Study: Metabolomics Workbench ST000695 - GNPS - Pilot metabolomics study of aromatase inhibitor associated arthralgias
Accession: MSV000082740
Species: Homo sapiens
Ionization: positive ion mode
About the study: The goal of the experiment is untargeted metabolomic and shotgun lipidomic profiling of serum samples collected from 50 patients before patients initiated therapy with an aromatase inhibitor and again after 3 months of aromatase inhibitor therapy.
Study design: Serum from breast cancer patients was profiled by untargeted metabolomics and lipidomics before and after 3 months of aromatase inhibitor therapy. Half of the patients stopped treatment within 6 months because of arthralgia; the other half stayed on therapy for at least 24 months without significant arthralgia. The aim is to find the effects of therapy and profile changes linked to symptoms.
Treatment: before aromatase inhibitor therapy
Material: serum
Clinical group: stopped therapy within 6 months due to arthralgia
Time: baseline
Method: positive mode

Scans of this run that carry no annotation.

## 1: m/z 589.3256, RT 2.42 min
589.328:100 59.062:14 531.282:1

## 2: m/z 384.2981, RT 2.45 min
367.271:100 339.184:31 324.211:27 233.172:26 343.181:24 59.055:22 175.132:20 117.091:19 171.001:14 203.020:12 309.231:11 339.237:8 149.021:5 59.050:5 81.072:4 82.075:2

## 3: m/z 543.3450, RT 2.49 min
543.344:100 506.362:10 104.108:10 459.214:6 341.304:5 329.205:4 526.437:3 513.813:3 323.223:2 504.815:2 524.381:2 240.100:1 379.279:1 59.063:1 330.202:1 184.072:1 513.793:1 447.225:1

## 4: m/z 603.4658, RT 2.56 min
321.211:100 603.467:66 339.221:19

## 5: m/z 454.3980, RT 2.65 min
454.398:100 437.384:29 240.153:28 241.153:25 239.151:16 437.361:13 133.084:10 413.237:10 177.114:9 135.094:7 391.362:6 241.169:6 149.021:5 89.062:5 401.368:4 101.061:4 134.088:4 437.261:3

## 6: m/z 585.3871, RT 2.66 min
585.388:100 220.178:68 219.175:59 195.036:42 221.179:27 299.133:6 116.967:6 568.362:4 204.143:3 465.316:2 203.150:1 133.088:1 220.153:1 371.225:1

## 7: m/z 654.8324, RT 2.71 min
637.304:100 581.242:74 638.310:55 525.181:24 582.248:21 337.025:8 393.088:8 469.119:5 526.184:4 635.262:1

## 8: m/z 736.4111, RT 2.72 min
736.410:100 100.113:10 659.296:2 637.307:2 638.305:1 706.259:1 83.086:1 714.259:1 581.238:1

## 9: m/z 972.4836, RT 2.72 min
637.305:100 654.332:25 581.244:15 972.482:15 638.308:3 525.180:2

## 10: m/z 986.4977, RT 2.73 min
637.302:100 682.361:88 654.328:20 986.498:20 581.243:18 676.263:5 659.282:5 660.290:4 525.180:4 638.312:4 675.257:3 655.343:3 661.287:2 677.257:2 683.388:2 393.077:1

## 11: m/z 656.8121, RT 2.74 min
639.312:100 583.249:39 637.305:30 581.243:11 582.247:9 640.314:9 527.187:8 656.810:7 526.182:4 654.332:4 638.311:4 584.250:3 525.181:3 394.088:2 337.024:2 395.093:2 338.029:2 393.086:2

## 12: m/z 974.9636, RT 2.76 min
637.303:100 659.288:83 974.960:61 638.308:21 581.240:19 639.317:15 654.334:14 640.308:7 966.451:5 582.247:4 583.250:4 525.176:3 655.328:3 656.333:3 584.250:3 657.341:2 641.322:2 660.272:2

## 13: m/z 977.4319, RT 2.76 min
659.288:100 977.429:48 638.306:9 696.376:7 654.364:5 639.321:5 696.356:5 695.344:4 641.327:3 640.327:3 640.311:2 637.286:2

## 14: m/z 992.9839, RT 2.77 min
637.304:100 695.358:88 654.325:15 581.246:12 654.345:8 661.308:7 581.221:5 59.063:4 659.306:3 695.416:2 638.307:2 654.292:1

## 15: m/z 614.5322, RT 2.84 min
281.247:100 317.266:72 579.502:48 299.260:43 263.240:33 597.506:26 561.487:18 614.530:17 245.225:16 171.099:4 149.131:3 189.162:3 415.249:3 135.118:3 125.136:3 83.086:3 95.088:3 141.128:3

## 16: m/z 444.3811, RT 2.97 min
444.378:100 59.063:58 427.307:23 315.183:21 399.249:19 426.330:12 199.072:7 399.265:5 277.225:5 165.093:5 347.311:4 299.168:3 427.376:3 409.373:3 358.001:3 151.101:3 324.227:3 427.333:2

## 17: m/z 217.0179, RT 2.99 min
217.019:100 173.082:27 155.069:26 98.976:17 175.984:12 111.046:11 133.971:7 158.012:7 83.049:6 115.964:5 99.040:3 113.064:3 157.020:3 157.974:3 127.074:3 55.016:2 57.936:2 175.006:2

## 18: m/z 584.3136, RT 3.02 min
584.312:100 539.254:82 159.080:29 483.202:11 253.131:5 175.015:5 483.187:5 371.057:5 195.038:5 286.128:4 371.224:4 549.459:4 219.174:4 567.451:4 231.079:3 539.148:2 522.055:2 372.051:2

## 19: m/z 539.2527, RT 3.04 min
539.254:100 159.081:34 483.185:25 184.073:14 231.073:12 131.046:7 185.080:7 175.013:6 195.035:4 131.085:4 272.902:3 175.022:2 107.049:1 129.070:1 104.110:1

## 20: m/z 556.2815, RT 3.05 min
539.255:100 373.101:67 357.067:50 371.102:21 159.081:18 372.101:18 355.070:14 223.063:13 283.049:13 225.061:12 356.068:12 483.194:11 539.148:11 268.997:10 281.052:8 267.002:7 231.078:7 521.121:6

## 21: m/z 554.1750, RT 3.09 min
371.102:100 355.069:72 223.064:30 281.052:28 266.999:20 554.173:18 297.085:9 537.148:9 207.031:7 519.139:6 445.121:6 420.188:5 285.006:5 341.017:3 419.184:3 73.048:3 268.980:3 503.118:2

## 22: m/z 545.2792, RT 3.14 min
435.170:100 545.282:37 229.003:37 183.041:15 379.107:14 165.029:3 195.039:2 378.880:2 159.019:1 98.985:1 144.945:1 415.202:1 438.966:1

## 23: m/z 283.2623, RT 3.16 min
114.961:100 247.238:36 171.024:34 102.967:27 265.259:20 227.086:17 265.220:16 135.113:16 153.125:16 57.074:14 162.985:13 125.089:12 55.058:12 195.039:11 227.203:9 95.085:9 141.084:7 121.106:7

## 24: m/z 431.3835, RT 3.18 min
237.084:100 431.382:84 195.038:64 228.194:19 244.194:17 116.968:12 165.092:11 312.304:9 209.173:7 134.974:7 173.136:7 163.151:5 209.156:4 133.089:2 95.086:2 149.131:2 121.107:2 119.086:2

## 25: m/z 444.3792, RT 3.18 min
444.380:100 59.063:50 324.231:28 427.301:11 399.252:9 342.243:8 427.345:7 384.251:7 311.297:5 315.174:4 347.313:3 323.234:3 250.181:3 409.330:3 381.426:3 409.366:2 384.225:2 427.180:2

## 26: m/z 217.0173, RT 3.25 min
217.018:100 173.081:11 155.071:10 111.046:5 129.060:4 115.962:3 101.060:3 189.066:2 157.972:2 113.062:2 127.079:1 83.049:1 129.051:1 55.055:1 98.976:1

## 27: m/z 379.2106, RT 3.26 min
362.256:100 326.242:87 251.202:61 338.199:35 344.235:25 308.209:23 149.022:22 326.221:19 233.187:15 258.958:13 362.868:9 308.230:9 76.045:9 109.100:7 362.280:6 135.121:6 119.088:5 76.039:4

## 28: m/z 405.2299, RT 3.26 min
405.229:100 345.217:41 323.229:32 347.191:22 343.173:10 149.129:6 388.174:3 345.176:3 328.291:3 59.064:1

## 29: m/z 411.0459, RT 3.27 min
217.016:100 351.311:17 411.044:15 149.022:5 195.041:3 394.233:3 150.028:2 217.105:2

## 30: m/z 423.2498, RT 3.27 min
341.201:100 382.224:53 423.251:33 359.211:17 170.997:17 156.980:13 400.238:10 158.994:8 406.346:8 185.012:7 213.043:6 195.074:5 173.014:4 149.026:4 187.024:4 184.991:4 215.060:4 400.258:4

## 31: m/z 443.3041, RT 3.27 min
323.225:100 383.249:25 341.236:22 309.209:14 327.219:4 426.310:3 402.251:3 401.250:3 324.225:2 342.202:2 359.245:2 408.397:1 98.975:1

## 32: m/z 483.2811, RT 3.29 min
483.282:100 341.199:87 113.099:54 382.212:31 382.232:28 423.193:20 423.258:20 442.298:15 423.216:15 364.203:14 157.980:14 283.179:12 400.226:10 170.992:9 157.970:9 173.011:6 284.175:4 59.065:4

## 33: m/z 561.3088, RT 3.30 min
217.018:100 561.306:26 367.278:16 519.291:8 235.026:4 119.088:2 195.031:2 501.164:1 367.303:1

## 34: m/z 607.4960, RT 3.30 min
607.495:100 323.227:87 341.234:35 547.205:18 413.263:17 217.016:6 323.250:3 590.493:3 322.197:2 59.062:1

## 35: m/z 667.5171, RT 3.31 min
667.514:100 323.226:56 607.497:46 626.108:26 309.214:19 383.261:16 341.235:14 625.526:6 327.226:5 341.257:4 650.335:3 359.238:3 625.107:2 327.238:1 323.251:1 473.272:1

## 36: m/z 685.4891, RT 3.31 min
327.293:100 433.248:60 401.197:47 644.452:44 401.222:35 668.338:29 401.249:23 667.465:15 429.083:12 341.202:11

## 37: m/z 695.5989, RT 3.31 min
351.310:100 411.046:18 411.029:11 217.019:9 580.538:7 615.213:6 678.511:5 598.485:4 59.062:4 429.044:3

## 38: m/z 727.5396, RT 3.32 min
667.519:100 607.491:32 323.226:31 443.265:19 383.249:17 341.236:13 686.491:9 309.208:9 727.541:8 625.499:3 327.221:3 441.982:3 710.580:2 309.232:2 434.278:1 353.237:1 615.467:1 195.037:1

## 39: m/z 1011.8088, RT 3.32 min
667.517:100 1011.808:68 668.514:16 653.514:10 432.243:9 727.553:9 415.206:7 309.216:6 951.769:5 951.716:4 431.381:3 401.249:2 727.514:1 597.398:1

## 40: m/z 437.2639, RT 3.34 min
256.968:100 59.062:93 392.299:58 195.033:18 149.020:17 420.377:16 256.987:13 274.980:10 243.133:9 403.324:8 243.086:6

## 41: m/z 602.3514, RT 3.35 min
602.357:100 408.306:17 250.179:12 217.016:12 221.173:8 266.172:6 362.298:4 384.192:3 482.215:3 166.022:2 220.168:2 294.166:2 81.016:1 248.163:1 585.397:1 206.151:1 457.171:1 408.348:1

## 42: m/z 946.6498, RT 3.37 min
602.361:100 946.652:20 600.406:6 886.444:5 602.443:4 866.383:4 560.175:3 752.467:1

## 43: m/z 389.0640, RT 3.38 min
195.036:100 116.968:27 371.055:21 389.065:8 134.979:4 152.989:2 329.242:2 329.005:2

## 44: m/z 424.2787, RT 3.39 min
323.226:100 424.283:88 237.150:39 239.149:38 407.333:30 341.235:26 401.269:14 149.024:14 266.158:12 383.248:11 230.241:10 407.352:10 133.085:10 389.354:6 379.223:6 364.244:6 383.223:5 101.058:5

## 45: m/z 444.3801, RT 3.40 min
444.381:100 59.063:79 324.231:13 342.248:7 427.300:6 323.225:5 399.258:4 315.184:4 250.179:2 310.222:2 59.090:2 384.244:2 427.189:2 383.260:1 381.371:1 384.252:1 193.193:1 175.917:1

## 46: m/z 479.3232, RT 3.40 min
479.328:100 59.062:29 195.033:27 323.234:22 314.987:16 332.990:10 309.208:9 59.069:7 419.233:4

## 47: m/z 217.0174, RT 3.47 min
217.018:100 155.068:20 173.081:19 111.047:12 98.976:10 158.011:8 175.983:6 83.049:6 89.065:5 175.990:5 133.973:5 55.057:4 176.002:3 173.101:3 157.979:3 155.084:3 116.949:3 115.964:3

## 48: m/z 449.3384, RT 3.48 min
449.338:100 59.064:60 195.039:6 152.990:6 116.970:5 59.086:2

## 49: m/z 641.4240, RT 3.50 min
219.174:100 641.426:53 202.095:2 203.144:1

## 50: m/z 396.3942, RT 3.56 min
59.063:100 149.023:73 396.394:41 379.214:35 101.060:14 249.075:13 261.147:10 113.132:6 119.067:5 379.305:4 379.264:4 71.087:4 73.067:3 203.148:3 261.163:3 57.074:3 55.057:3 121.025:3

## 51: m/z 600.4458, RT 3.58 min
600.454:100 177.091:19 547.505:11 529.498:7 583.424:6 565.520:4 415.241:4 133.067:3 540.255:3 415.263:3 582.413:2 133.090:1 319.217:1 529.512:1 505.158:1 101.061:1 583.377:1 541.302:1

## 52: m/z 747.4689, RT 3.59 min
506.192:100 618.317:100 562.250:86 747.471:65 674.377:53 730.443:38 276.096:24 618.291:18 553.269:16 400.150:15 438.194:12 456.194:12 177.089:9 600.304:9 178.094:9 294.105:8 730.329:5 163.113:4

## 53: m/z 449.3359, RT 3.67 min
59.063:100 449.338:82 432.334:13 200.175:6 243.018:6 195.034:4 289.214:4 279.231:4 282.971:3 147.018:3 432.310:2 431.216:2 135.080:2 297.245:2 117.011:2 194.961:1 67.059:1 121.106:1

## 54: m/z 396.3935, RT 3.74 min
59.063:100 149.023:62 396.391:31 379.214:24 101.060:15 249.075:11 379.242:8 261.149:7 55.056:5 379.320:5 113.133:4 361.208:4 119.082:3 275.939:3 351.242:3 71.088:3 121.029:3 250.191:3

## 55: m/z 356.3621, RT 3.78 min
339.346:100 59.063:63 356.361:38 322.316:14 339.252:7 304.311:6 253.145:5 269.254:5 298.307:5 263.153:4 298.331:4 227.126:4 81.073:3 121.100:3 69.071:2 100.075:2 339.389:2 338.267:2

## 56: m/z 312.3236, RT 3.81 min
312.326:100 256.264:21 118.086:16 221.119:4 295.194:3 295.221:1 175.108:1 239.124:1 277.223:1 195.031:1 58.068:1 57.072:1 183.109:1 177.051:1 88.076:1 267.194:1 267.168:1 277.172:1

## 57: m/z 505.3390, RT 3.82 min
505.341:100 496.883:19 59.061:11 133.069:10 146.113:8 442.861:7 195.031:7 188.151:2 167.070:2

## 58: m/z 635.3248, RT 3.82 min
635.330:100 579.270:24 523.210:20 467.140:12 219.174:7 523.191:4 279.111:2 361.110:1 219.191:1 298.307:1 223.055:1 59.064:1 163.109:1 241.193:1

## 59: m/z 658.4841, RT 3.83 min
658.485:100 177.091:23 459.269:5 133.068:4 195.033:2 221.137:1

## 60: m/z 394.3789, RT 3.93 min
59.063:100 394.376:47 377.328:13 195.123:9 293.002:7 311.013:4 377.259:4 232.981:4 149.023:3 359.256:3 89.061:2 195.033:2 133.086:2 100.112:2 376.277:1 341.255:1 148.889:1 377.199:1
